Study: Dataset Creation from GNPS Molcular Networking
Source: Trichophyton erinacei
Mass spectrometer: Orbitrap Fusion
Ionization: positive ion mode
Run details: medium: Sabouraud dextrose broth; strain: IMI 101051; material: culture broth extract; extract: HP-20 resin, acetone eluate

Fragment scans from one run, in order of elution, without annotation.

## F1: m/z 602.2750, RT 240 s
566.117 <100.0> / 584.250 <99.0> / 536.139 <83.7> /
585.272 <78.8> / 565.194 <70.1> / 583.200 <63.6> /
535.237 <59.7> / 567.224 <46.7> / 537.135 <31.1> /
548.238 <26.1> / 539.299 <24.0> / 532.269 <21.4> /
558.214 <20.3> / 415.179 <19.0> / 593.730 <18.4> /
459.464 <16.6> / 523.560 <16.1> / 553.719 <14.5> /
529.155 <14.1> / 573.140 <13.9> / 575.242 <13.8> /
458.158 <13.5>

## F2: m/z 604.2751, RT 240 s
568.202 <100.0> / 585.247 <98.2> / 586.173 <82.9> /
567.255 <63.4> / 587.246 <35.1> / 537.204 <30.6> /
576.211 <26.3> / 415.178 <24.2> / 575.231 <23.1> /
416.148 <22.8> / 388.231 <20.8> / 594.744 <19.8> /
435.115 <18.5> / 539.263 <18.0> / 550.262 <17.6> /
491.109 <17.4> / 559.173 <16.8> / 595.724 <15.9> /
561.183 <15.9> / 417.152 <15.0> / 515.387 <14.4> /
577.177 <14.4>

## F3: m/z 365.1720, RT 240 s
347.117 <100.0> / 348.163 <97.4> / 296.236 <90.7> /
337.188 <85.9> / 319.128 <60.4> / 290.158 <56.8> /
250.012 <51.6> / 336.170 <47.1> / 338.081 <43.5> /
346.174 <43.0> / 320.255 <37.3> / 268.099 <28.3> /
222.078 <19.8> / 221.134 <17.6> / 295.114 <17.5> /
318.121 <16.0> / 250.937 <16.0> / 302.099 <15.0> /
292.054 <13.3> / 287.054 <13.0> / 266.107 <12.9> /
269.014 <12.0>

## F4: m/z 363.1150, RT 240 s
345.092 <100.0> / 346.165 <49.3> / 237.108 <38.8> /
317.141 <30.1> / 335.199 <30.1> / 336.132 <23.7> /
319.072 <23.4> / 318.136 <22.8> / 271.117 <20.7> /
289.078 <20.4> / 236.119 <19.7> / 316.123 <17.1> /
315.153 <16.7> / 272.004 <13.9> / 292.290 <13.7> /
321.081 <13.3> / 293.074 <12.6> / 303.052 <11.7> /
320.123 <11.5> / 334.158 <11.0> / 299.129 <10.7> /
278.136 <10.4>

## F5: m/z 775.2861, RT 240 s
747.324 <100.0> / 711.334 <64.2> / 748.321 <36.1> /
712.303 <19.1> / 683.321 <16.1> / 684.348 <11.5> /
749.286 <2.5> / 628.197 <2.3> / 758.253 <2.2> /
681.317 <2.0> / 713.229 <1.7> / 710.607 <1.6> /
613.146 <1.4> / 694.433 <1.3> / 656.309 <1.2> /
667.303 <1.2> / 757.228 <1.2> / 554.127 <1.2>

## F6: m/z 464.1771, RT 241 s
446.163 <100.0> / 445.161 <60.7> / 447.140 <40.7> /
436.256 <16.6> / 437.240 <12.7> / 421.258 <12.2> /
398.259 <12.1> / 435.206 <11.7> / 429.142 <9.4> /
404.241 <8.8> / 416.024 <8.1> / 321.199 <7.9> /
428.049 <7.7> / 393.970 <6.7> / 391.025 <6.3> /
374.181 <6.2> / 352.103 <6.0> / 454.250 <5.7> /
390.312 <5.5> / 348.977 <5.4> / 422.150 <5.3> /
289.075 <5.3>

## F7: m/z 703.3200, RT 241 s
498.187 <100.0> / 685.266 <77.3> / 294.037 <50.1> /
311.102 <47.2> / 470.181 <46.8> / 549.378 <43.5> /
515.223 <42.3> / 687.341 <36.0> / 686.260 <25.4> /
668.669 <24.6> / 623.207 <20.8> / 661.289 <19.5> /
532.227 <18.1> / 456.190 <17.3> / 351.192 <16.3> /
550.274 <15.8> / 266.201 <14.0> / 646.298 <14.0> /
401.307 <13.7> / 499.302 <13.1> / 423.236 <12.7> /
651.001 <12.3>

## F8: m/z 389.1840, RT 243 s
341.144 <100.0> / 371.171 <84.0> / 244.077 <50.0> /
342.083 <31.1> / 292.111 <30.1> / 372.113 <26.6> /
196.146 <26.5> / 245.059 <14.6> / 295.104 <12.4> /
343.131 <12.1> / 353.084 <11.2> / 261.196 <11.1> /
215.212 <10.7> / 263.088 <8.8> / 345.086 <8.6> /
150.074 <8.1> / 166.089 <7.4> / 176.055 <7.3> /
361.244 <7.0> / 178.109 <6.3> / 293.174 <5.1> /
273.120 <5.1>

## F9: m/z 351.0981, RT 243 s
332.175 <100.0> / 333.129 <90.4> / 282.173 <82.2> /
304.052 <65.0> / 322.191 <43.2> / 323.122 <37.4> /
334.063 <29.2> / 291.245 <23.0> / 305.134 <20.0> /
306.084 <19.3> / 236.137 <16.7> / 292.109 <15.9> /
303.052 <15.3> / 262.106 <15.3> / 280.071 <14.9> /
263.234 <13.4> / 307.200 <13.4> / 271.985 <12.7> /
237.127 <11.7> / 246.127 <11.6> / 309.102 <9.9> /
308.095 <9.7>

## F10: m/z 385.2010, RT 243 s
357.185 <100.0> / 272.056 <17.5> / 358.188 <11.3> /
286.124 <8.0> / 340.204 <4.8> / 298.141 <4.2> /
339.183 <2.3> / 356.326 <2.2> / 213.126 <1.9> /
185.181 <1.4> / 273.015 <1.2>

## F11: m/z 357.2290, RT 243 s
286.111 <100.0> / 340.161 <20.5> / 225.144 <14.4> /
187.137 <13.1> / 244.105 <11.3> / 287.063 <9.1> /
272.059 <8.1> / 339.177 <6.1> / 197.107 <4.4> /
225.984 <2.3> / 245.049 <2.2> / 140.143 <2.0> /
341.233 <1.5> / 152.172 <1.5> / 169.027 <1.2> /
241.033 <1.1> / 258.016 <1.0>

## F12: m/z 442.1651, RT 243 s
424.170 <100.0> / 423.273 <53.8> / 398.223 <48.0> /
425.140 <40.4> / 329.176 <22.6> / 396.153 <22.0> /
397.152 <21.2> / 414.203 <19.5> / 399.181 <16.0> /
405.219 <14.2> / 268.074 <13.9> / 382.173 <13.1> /
407.015 <12.2> / 406.163 <11.6> / 298.263 <11.3> /
426.251 <10.9> / 327.949 <10.6> / 295.147 <10.4> /
395.209 <10.1> / 415.169 <9.6> / 300.110 <9.4> /
311.175 <8.4>

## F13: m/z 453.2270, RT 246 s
435.227 <100.0> / 425.245 <51.3> / 382.186 <18.0> /
408.188 <17.4> / 351.187 <15.1> / 311.159 <13.6> /
325.120 <10.2> / 436.223 <7.9> / 426.129 <6.2> /
380.218 <5.2> / 323.203 <5.0> / 354.095 <3.0> /
254.228 <2.5> / 434.155 <2.4> / 297.132 <2.3> /
383.434 <2.2> / 384.103 <2.1> / 368.144 <2.0> /
226.172 <2.0> / 197.155 <1.8> / 409.026 <1.6> /
352.429 <1.4>

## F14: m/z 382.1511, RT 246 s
354.142 <100.0> / 364.182 <90.8> / 336.169 <11.9> /
337.190 <11.4> / 172.117 <11.0> / 254.111 <8.6> /
355.123 <8.0> / 283.019 <7.9> / 365.067 <5.1> /
236.057 <4.9> / 309.161 <4.8> / 197.209 <3.2> /
226.082 <3.1> / 169.180 <2.8> / 368.659 <2.7> /
353.194 <1.7> / 311.065 <1.6> / 220.008 <1.5> /
173.173 <1.4> / 325.151 <1.3> / 280.028 <1.3> /
263.878 <1.3>

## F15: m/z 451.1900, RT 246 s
423.208 <100.0> / 352.097 <42.1> / 332.119 <34.7> /
304.158 <20.1> / 424.174 <18.3> / 387.227 <16.0> /
324.083 <15.8> / 434.141 <10.6> / 380.080 <7.5> /
353.081 <6.4> / 205.076 <6.2> / 433.123 <5.7> /
247.097 <4.6> / 422.321 <4.2> / 333.136 <3.7> /
388.131 <3.4> / 286.095 <3.2> / 305.064 <3.2> /
325.070 <3.1> / 359.215 <3.1> / 166.040 <2.1> /
268.104 <1.8>

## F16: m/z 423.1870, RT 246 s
349.136 <100.0> / 359.234 <60.7> / 352.164 <54.1> /
406.157 <36.9> / 324.058 <33.0> / 202.108 <30.2> /
222.146 <26.7> / 257.100 <17.9> / 304.138 <11.6> /
350.126 <11.5> / 360.170 <11.3> / 405.239 <10.9> /
166.093 <9.9> / 229.988 <8.9> / 247.101 <8.8> /
285.176 <8.2> / 407.132 <7.9> / 205.120 <7.4> /
203.083 <4.3> / 223.169 <3.8> / 257.993 <3.5> /
325.087 <3.2>

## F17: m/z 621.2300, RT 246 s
603.195 <100.0> / 557.190 <72.5> / 593.245 <55.4> /
602.210 <53.8> / 604.020 <31.2> / 558.122 <15.0> /
585.235 <14.7> / 540.218 <14.1> / 576.220 <14.1> /
433.069 <12.5> / 592.292 <12.0> / 575.172 <10.9> /
611.811 <10.6> / 584.295 <10.3> / 577.220 <9.9> /
574.280 <9.8> / 488.213 <9.5> / 554.229 <9.0> /
295.277 <8.7> / 550.119 <8.5> / 549.063 <8.3> /
490.173 <8.1>

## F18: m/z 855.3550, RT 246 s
819.321 <100.0> / 789.312 <80.4> / 286.133 <56.4> /
820.277 <34.0> / 790.309 <32.2> / 801.304 <29.2> /
553.277 <25.8> / 534.240 <14.6> / 343.175 <14.4> /
802.289 <13.1> / 477.199 <11.0> / 757.240 <10.5> /
504.248 <8.6> / 735.313 <7.8> / 554.262 <7.7> /
631.270 <6.9> / 711.276 <6.5> / 287.068 <6.2> /
447.263 <6.0> / 516.161 <5.8> / 837.295 <5.6> /
570.236 <5.1>

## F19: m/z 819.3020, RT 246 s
801.293 <100.0> / 286.177 <38.5> / 802.297 <36.3> /
757.198 <22.0> / 553.239 <18.2> / 703.271 <16.9> /
534.218 <15.0> / 775.269 <14.6> / 477.161 <14.5> /
631.215 <11.8> / 343.189 <11.6> / 789.263 <9.0> /
287.006 <8.8> / 758.285 <8.5> / 498.189 <7.9> /
516.202 <7.8> / 433.213 <7.5> / 472.137 <7.4> /
554.228 <6.5> / 704.325 <6.0> / 800.341 <5.6> /
449.230 <5.2>

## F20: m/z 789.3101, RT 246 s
286.154 <100.0> / 504.270 <87.0> / 447.171 <40.2> /
553.341 <36.3> / 505.130 <33.2> / 745.212 <29.5> /
602.245 <27.8> / 287.274 <25.3> / 408.182 <23.9> /
601.215 <22.9> / 343.082 <21.9> / 448.143 <20.5> /
375.288 <19.9> / 403.078 <19.8> / 746.199 <15.9> /
409.166 <13.4> / 419.245 <13.2> / 460.003 <13.2> /
772.273 <12.7> / 773.259 <12.4> / 680.602 <8.3> /
753.149 <7.6>

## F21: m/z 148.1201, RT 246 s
120.049 <100.0> / 105.108 <65.4> / 121.019 <9.1> /
106.125 <7.3> / 131.102 <6.5> / 91.105 <3.9> /
92.918 <2.2> / 102.982 <1.1>

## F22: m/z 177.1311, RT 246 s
149.023 <100.0> / 148.082 <62.0> / 159.172 <42.1> /
135.131 <40.2> / 134.036 <30.3> / 89.078 <24.1> /
149.986 <24.0> / 160.161 <15.7> / 133.047 <13.7> /
136.085 <11.9> / 147.032 <6.6> / 106.069 <5.6> /
122.124 <5.4> / 117.028 <4.7> / 145.110 <4.1> /
96.015 <3.4> / 105.030 <3.2> / 161.101 <3.0>

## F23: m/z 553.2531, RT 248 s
343.151 <100.0> / 286.159 <59.0> / 466.219 <54.8> /
535.217 <31.5> / 189.109 <23.2> / 467.192 <17.3> /
365.165 <12.2> / 344.121 <12.2> / 287.076 <10.2> /
536.234 <9.8> / 456.248 <5.5> / 478.195 <5.1> /
268.092 <4.9> / 189.989 <3.0> / 337.133 <2.8> /
296.156 <2.7> / 366.165 <2.0> / 211.037 <1.9> /
479.292 <1.5> / 251.975 <1.2> / 326.135 <1.1> /
383.265 <1.0>

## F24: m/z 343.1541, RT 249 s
189.123 <100.0> / 155.087 <45.2> / 268.099 <24.0> /
127.108 <23.8> / 325.153 <3.4> / 190.079 <2.0> /
257.064 <1.3> / 326.198 <1.2> / 184.080 <1.1>

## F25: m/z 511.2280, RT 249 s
414.196 <100.0> / 301.159 <20.3> / 244.103 <19.4> /
415.173 <19.0> / 436.192 <18.9> / 339.149 <18.3> /
268.098 <10.8> / 226.111 <10.0> / 408.213 <9.3> /
424.171 <8.4> / 493.227 <7.6> / 437.198 <4.6> /
492.208 <4.1> / 311.158 <3.8> / 155.137 <3.3> /
340.061 <3.2> / 211.047 <2.7> / 396.136 <2.4> /
169.070 <2.4> / 302.184 <2.3> / 494.049 <2.3> /
283.122 <2.1>

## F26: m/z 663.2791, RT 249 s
645.251 <100.0> / 646.180 <33.6> / 644.182 <31.5> /
420.218 <27.3> / 377.134 <19.1> / 627.216 <18.9> /
588.214 <18.2> / 566.315 <13.5> / 647.219 <12.3> /
626.207 <11.0> / 550.182 <10.9> / 635.207 <9.6> /
549.129 <9.5> / 597.153 <9.4> / 619.165 <9.2> /
609.013 <8.4> / 654.141 <8.1> / 475.344 <8.0> /
548.228 <7.5> / 628.359 <7.2> / 589.139 <7.2> /
634.305 <7.1>

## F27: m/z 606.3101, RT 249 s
588.230 <100.0> / 589.203 <35.6> / 493.206 <31.9> /
578.308 <27.4> / 579.272 <10.5> / 436.156 <9.5> /
587.498 <6.5> / 494.250 <5.9> / 437.130 <5.7> /
396.153 <5.6> / 510.154 <5.4> / 589.947 <4.9> /
561.263 <4.6> / 438.273 <4.1> / 453.224 <3.9> /
491.266 <3.6> / 509.289 <3.4> / 452.264 <2.8> /
325.150 <2.5> / 382.175 <2.3> / 411.064 <2.3> /
408.168 <2.3>

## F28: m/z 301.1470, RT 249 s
211.134 <100.0> / 265.084 <31.7> / 241.122 <29.0> /
283.122 <18.4> / 247.079 <17.4> / 212.112 <10.0> /
235.131 <4.8> / 237.119 <4.7> / 266.059 <4.7> /
209.136 <4.3> / 242.135 <3.2> / 255.162 <3.0> /
248.076 <2.6> / 253.108 <2.4> / 284.111 <2.1> /
223.133 <2.1>

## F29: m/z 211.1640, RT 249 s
182.119 <100.0> / 183.069 <36.2> / 205.040 <5.0> /
206.094 <3.8> / 184.057 <3.3> / 207.134 <1.1>

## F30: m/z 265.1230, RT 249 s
247.071 <100.0> / 248.093 <19.1> / 237.117 <11.3> /
238.025 <1.4> / 223.160 <1.2> / 195.088 <1.0>

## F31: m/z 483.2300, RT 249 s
455.237 <100.0> / 465.229 <28.8> / 370.139 <14.0> /
456.223 <11.9> / 438.204 <10.3> / 188.091 <9.0> /
355.183 <8.6> / 412.199 <4.8> / 284.099 <4.0> /
256.170 <3.0> / 268.102 <2.6> / 466.188 <2.5> /
327.187 <2.4> / 454.502 <2.3> / 381.083 <2.1> /
285.011 <1.7> / 398.008 <1.7> / 384.209 <1.5> /
394.171 <1.4> / 313.099 <1.3> / 396.317 <1.2> /
426.122 <1.2>

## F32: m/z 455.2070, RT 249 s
438.294 <100.0> / 188.113 <89.4> / 381.164 <74.3> /
370.138 <28.4> / 310.187 <26.6> / 439.206 <23.4> /
268.117 <22.4> / 382.262 <14.7> / 171.119 <13.4> /
256.137 <11.5> / 410.255 <10.8> / 412.262 <9.4> /
384.200 <8.8> / 259.120 <6.9> / 437.224 <6.6> /
282.135 <5.3> / 383.160 <5.0> / 189.191 <4.9> /
197.234 <4.0> / 286.062 <4.0> / 436.126 <4.0> /
343.351 <3.6>

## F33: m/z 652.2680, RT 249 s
634.261 <100.0> / 633.221 <98.5> / 635.244 <67.3> /
616.151 <33.6> / 615.204 <26.1> / 642.634 <18.8> /
617.192 <18.8> / 436.205 <17.7> / 577.424 <17.1> /
586.146 <16.5> / 538.178 <12.7> / 585.230 <12.0> /
623.204 <11.8> / 643.528 <10.6> / 627.136 <10.5> /
521.163 <9.8> / 464.167 <9.5> / 609.110 <9.4> /
509.200 <9.0> / 463.212 <8.4> / 639.311 <8.3> /
580.200 <7.9>

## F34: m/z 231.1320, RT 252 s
136.053 <100.0> / 203.102 <39.6> / 125.081 <14.2> /
186.105 <9.2> / 204.021 <5.7> / 214.105 <5.2> /
136.963 <3.3> / 70.090 <2.9> / 174.045 <2.8> /
67.910 <2.8> / 187.091 <2.1> / 120.099 <2.1> /
213.117 <1.9> / 119.069 <1.6> / 212.064 <1.1> /
170.088 <1.0>

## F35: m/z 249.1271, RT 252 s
136.084 <100.0> / 86.052 <29.6> / 204.088 <23.5> /
232.082 <7.7> / 185.979 <5.7> / 137.047 <5.1> /
220.132 <4.8> / 231.124 <4.0> / 203.106 <3.4> /
221.091 <2.9> / 192.138 <2.8> / 205.059 <2.6> /
230.128 <2.4> / 202.090 <1.8> / 187.073 <1.8> /
164.026 <1.7> / 151.999 <1.7> / 190.163 <1.6> /
174.042 <1.0>

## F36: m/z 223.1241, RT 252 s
177.077 <100.0> / 166.106 <80.0> / 205.093 <20.7> /
177.992 <12.2> / 205.992 <4.2> / 167.065 <2.9> /
120.082 <1.5> / 195.154 <1.3>

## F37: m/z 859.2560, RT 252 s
841.301 <100.0> / 762.297 <48.8> / 592.236 <43.1> /
649.279 <42.7> / 802.243 <34.5> / 842.276 <29.2> /
744.153 <27.6> / 621.218 <25.3> / 631.247 <23.8> /
831.354 <19.1> / 593.146 <18.6> / 650.242 <17.4> /
535.185 <15.6> / 705.263 <14.9> / 495.217 <14.5> /
763.304 <11.5> / 746.473 <10.4> / 832.253 <9.5> /
823.515 <8.7> / 404.026 <8.2> / 745.439 <7.6> /
473.144 <6.9>

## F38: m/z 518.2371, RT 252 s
500.168 <100.0> / 499.273 <70.9> / 501.155 <60.9> /
489.184 <39.5> / 494.605 <39.2> / 403.226 <35.0> /
508.924 <31.6> / 491.232 <30.0> / 490.215 <27.8> /
481.107 <22.0> / 482.191 <21.7> / 233.068 <17.1> /
280.979 <14.8> / 452.230 <12.9> / 485.287 <12.2> /
464.015 <12.0> / 443.055 <11.3> / 473.273 <11.0> /
189.152 <10.9> / 375.146 <10.0> / 435.115 <9.2> /
488.202 <9.2>

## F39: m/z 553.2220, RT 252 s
456.182 <100.0> / 286.167 <70.8> / 466.211 <35.4> /
457.196 <29.2> / 343.171 <23.8> / 268.097 <21.3> /
189.130 <18.5> / 287.054 <15.5> / 365.209 <9.5> /
383.175 <9.2> / 535.146 <7.9> / 344.218 <7.7> /
450.157 <6.7> / 366.184 <5.6> / 467.168 <5.1> /
381.203 <4.8> / 181.049 <4.5> / 211.033 <4.5> /
517.150 <4.5> / 478.197 <3.5> / 171.003 <3.3> /
438.196 <2.7>

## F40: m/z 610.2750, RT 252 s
286.116 <100.0> / 456.198 <60.6> / 422.247 <38.0> /
592.293 <37.5> / 553.227 <18.3> / 287.096 <16.6> /
189.052 <13.2> / 457.182 <12.7> / 250.088 <12.4> /
593.181 <10.7> / 325.147 <10.1> / 535.230 <8.2> /
423.165 <8.0> / 554.182 <5.2> / 268.103 <4.2> /
404.285 <4.2> / 536.363 <3.2> / 343.084 <2.9> /
593.851 <2.7> / 394.273 <2.1> / 251.276 <1.9> /
550.353 <1.4>

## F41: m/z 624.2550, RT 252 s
606.257 <100.0> / 493.165 <44.7> / 521.205 <40.8> /
438.229 <29.7> / 596.288 <19.6> / 549.201 <19.5> /
495.257 <13.8> / 578.252 <13.8> / 527.207 <13.6> /
410.380 <10.8> / 607.206 <9.8> / 494.244 <7.8> /
424.242 <7.1> / 579.208 <6.7> / 470.234 <5.9> /
477.175 <5.6> / 521.952 <5.3> / 528.341 <4.9> /
452.329 <4.8> / 511.004 <4.7> / 313.249 <4.5> /
595.247 <4.2>

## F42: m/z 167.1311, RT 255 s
139.140 <100.0> / 72.053 <27.7> / 100.100 <20.6> /
70.013 <19.1> / 67.996 <10.2> / 149.045 <3.0> /
122.124 <2.9> / 110.128 <2.8>

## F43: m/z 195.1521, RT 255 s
72.049 <100.0> / 167.110 <80.1> / 177.058 <36.8> /
122.128 <15.5> / 152.046 <13.8> / 177.989 <13.7> /
149.044 <12.4> / 153.014 <11.9> / 176.088 <10.3> /
67.958 <8.3> / 135.110 <8.1> / 150.127 <7.3> /
168.134 <7.1> / 125.113 <5.8> / 164.923 <5.4> /
100.102 <5.0> / 151.099 <4.7> / 136.061 <2.9> /
153.986 <2.8> / 112.124 <2.7> / 148.072 <2.5> /
72.916 <2.3>

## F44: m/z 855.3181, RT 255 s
819.330 <100.0> / 789.298 <72.3> / 286.158 <47.0> /
801.314 <28.8> / 790.274 <24.6> / 820.290 <24.3> /
553.246 <23.4> / 477.167 <13.6> / 802.287 <13.1> /
343.107 <12.0> / 631.248 <9.4> / 534.278 <8.7> /
757.312 <7.7> / 516.184 <6.5> / 554.201 <6.4> /
447.179 <6.4> / 287.095 <6.2> / 788.571 <5.9> /
758.201 <5.8> / 711.372 <5.5> / 601.200 <5.3> /
504.191 <5.0>

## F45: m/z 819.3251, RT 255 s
801.186 <100.0> / 286.177 <52.3> / 534.175 <34.6> /
802.205 <30.1> / 757.210 <21.4> / 553.191 <16.1> /
472.150 <12.0> / 631.388 <11.7> / 477.185 <10.7> /
800.456 <10.0> / 433.165 <9.0> / 704.268 <8.5> /
775.238 <8.2> / 490.000 <8.1> / 516.242 <8.0> /
758.249 <8.0> / 459.233 <7.8> / 498.289 <7.1> /
776.317 <7.0> / 789.116 <7.0> / 343.069 <6.4> /
535.096 <6.1>

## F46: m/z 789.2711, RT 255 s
504.321 <100.0> / 447.157 <52.3> / 601.374 <47.0> /
286.111 <46.8> / 745.290 <42.9> / 505.172 <29.1> /
448.110 <17.4> / 714.225 <16.5> / 343.054 <16.2> /
757.476 <15.8> / 715.407 <15.0> / 754.072 <14.5> /
602.076 <12.3> / 615.834 <12.2> / 751.366 <11.8> /
477.807 <11.1> / 408.255 <11.1> / 770.551 <9.9> /
725.063 <9.2> / 435.819 <8.1> / 599.138 <8.0> /
545.013 <7.4>

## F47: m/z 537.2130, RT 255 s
509.232 <100.0> / 351.168 <89.0> / 323.168 <65.7> /
238.089 <38.2> / 510.235 <31.5> / 300.199 <26.5> /
324.148 <16.9> / 352.125 <15.5> / 519.137 <13.5> /
210.135 <13.2> / 220.157 <10.7> / 480.141 <7.7> /
492.270 <4.8> / 440.366 <4.6> / 520.106 <4.5> /
163.176 <4.2> / 220.998 <3.9> / 481.225 <3.5> /
301.206 <3.2> / 326.062 <3.0> / 295.309 <2.7> /
153.144 <2.5>

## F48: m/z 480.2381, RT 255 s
452.210 <100.0> / 351.173 <44.0> / 323.212 <23.4> /
453.219 <16.6> / 238.206 <13.8> / 352.296 <9.3> /
324.295 <4.3> / 462.206 <4.1> / 220.055 <3.9> /
243.171 <3.7> / 435.105 <2.5> / 210.159 <1.7> /
454.145 <1.7> / 239.047 <1.6> / 243.963 <1.2>

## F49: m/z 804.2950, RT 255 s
786.194 <100.0> / 787.262 <80.4> / 519.244 <55.9> /
768.288 <45.7> / 776.233 <41.8> / 785.277 <39.6> /
616.334 <27.1> / 777.422 <26.0> / 769.133 <22.3> /
588.178 <20.9> / 767.228 <20.8> / 760.252 <18.5> /
690.469 <17.5> / 738.140 <17.4> / 683.265 <17.1> /
729.328 <16.3> / 286.050 <14.7> / 730.250 <14.4> /
520.112 <10.9> / 480.178 <10.5> / 351.192 <9.7> /
607.222 <9.5>

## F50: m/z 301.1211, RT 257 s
211.120 <100.0> / 265.105 <33.0> / 241.106 <28.5> /
247.063 <17.6> / 283.139 <16.6> / 212.083 <15.1> /
235.117 <7.6> / 237.114 <6.0> / 242.088 <5.9> /
209.059 <4.8> / 266.043 <4.2> / 247.945 <3.6> /
253.061 <2.7> / 284.035 <2.6> / 255.076 <2.0> /
236.162 <1.5> / 223.110 <1.4> / 254.077 <1.2> /
271.159 <1.2> / 273.062 <1.1> / 195.124 <1.0>

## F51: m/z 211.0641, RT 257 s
182.091 <100.0> / 183.088 <24.1> / 206.033 <4.7> /
192.954 <3.7> / 205.059 <3.4> / 207.064 <3.1> /
203.153 <1.8> / 181.141 <1.4> / 204.213 <1.3>

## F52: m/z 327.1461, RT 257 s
237.147 <100.0> / 309.190 <67.8> / 267.125 <25.9> /
219.078 <20.5> / 236.047 <19.6> / 209.140 <17.2> /
238.055 <15.1> / 207.959 <9.2> / 297.248 <7.9> /
210.073 <7.5> / 306.982 <7.3> / 250.150 <6.8> /
221.986 <5.9> / 307.896 <5.9> / 246.035 <5.7> /
207.076 <5.7> / 220.007 <5.5> / 181.990 <5.4> /
223.132 <5.2> / 291.065 <5.0> / 263.187 <4.9> /
262.104 <4.9>

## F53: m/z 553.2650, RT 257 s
343.111 <100.0> / 286.129 <77.3> / 466.225 <65.9> /
535.174 <34.7> / 189.100 <13.8> / 286.921 <11.8> /
296.009 <11.0> / 344.137 <11.0> / 365.201 <6.8> /
478.203 <6.0> / 467.279 <5.7> / 456.362 <5.4> /
536.198 <4.8> / 518.147 <3.9> / 251.938 <2.2> /
291.253 <1.9> / 338.308 <1.7> / 337.224 <1.6> /
268.230 <1.6> / 325.861 <1.5> / 534.522 <1.5> /
183.099 <1.5>

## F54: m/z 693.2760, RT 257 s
675.299 <100.0> / 676.242 <85.5> / 674.308 <63.3> /
618.290 <29.6> / 656.207 <29.0> / 579.184 <26.7> /
351.112 <23.8> / 657.057 <23.5> / 635.075 <18.2> /
238.116 <17.9> / 286.176 <16.8> / 649.194 <16.8> /
658.337 <15.6> / 666.093 <15.5> / 558.066 <15.5> /
408.342 <14.1> / 562.083 <14.1> / 671.635 <14.0> /
614.112 <13.2> / 535.746 <13.1> / 467.037 <12.7> /
433.953 <12.5>

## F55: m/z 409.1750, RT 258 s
391.190 <100.0> / 343.141 <68.3> / 265.192 <17.4> /
373.176 <6.8> / 392.148 <5.5> / 344.056 <3.4> /
390.214 <2.8> / 380.152 <1.9> / 342.326 <1.1>

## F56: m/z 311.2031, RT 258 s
283.172 <100.0> / 236.200 <30.4> / 169.099 <15.9> /
212.109 <15.5> / 284.152 <10.0> / 197.158 <5.5> /
237.148 <4.6> / 254.185 <4.6> / 226.095 <2.2> /
212.992 <1.8> / 240.051 <1.5> / 293.242 <1.4> /
284.851 <1.0>

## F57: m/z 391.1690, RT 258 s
343.162 <100.0> / 373.142 <17.5> / 344.092 <11.7> /
355.203 <3.9> / 374.160 <3.4> / 196.093 <3.2> /
265.047 <2.1> / 344.925 <1.4> / 326.136 <1.1>

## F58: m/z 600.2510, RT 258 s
583.201 <100.0> / 582.259 <85.1> / 564.247 <82.7> /
534.252 <64.4> / 286.127 <55.4> / 343.165 <50.4> /
563.236 <42.2> / 581.311 <32.3> / 565.202 <22.9> /
456.187 <21.7> / 535.187 <20.0> / 189.086 <15.6> /
344.159 <13.8> / 590.551 <13.2> / 584.126 <12.1> /
533.181 <11.7> / 591.390 <10.3> / 573.223 <8.9> /
525.242 <8.1> / 472.214 <8.0> / 516.891 <7.5> /
370.124 <7.4>

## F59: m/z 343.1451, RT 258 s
189.121 <100.0> / 155.052 <77.7> / 268.062 <21.6> /
325.106 <5.7> / 189.928 <3.1> / 326.170 <2.5> /
299.073 <1.7> / 126.082 <1.2> / 286.144 <1.1>

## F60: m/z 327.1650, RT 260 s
237.108 <100.0> / 309.141 <53.2> / 267.121 <28.1> /
219.146 <26.9> / 238.085 <26.2> / 236.069 <21.7> /
263.101 <19.8> / 310.164 <14.0> / 249.083 <13.9> /
197.087 <12.8> / 207.158 <10.3> / 261.158 <9.6> /
209.083 <9.5> / 307.120 <9.2> / 221.153 <8.7> /
220.136 <7.5> / 279.091 <7.5> / 195.060 <7.1> /
268.102 <6.8> / 211.134 <5.9> / 308.140 <4.9> /
248.112 <4.7>
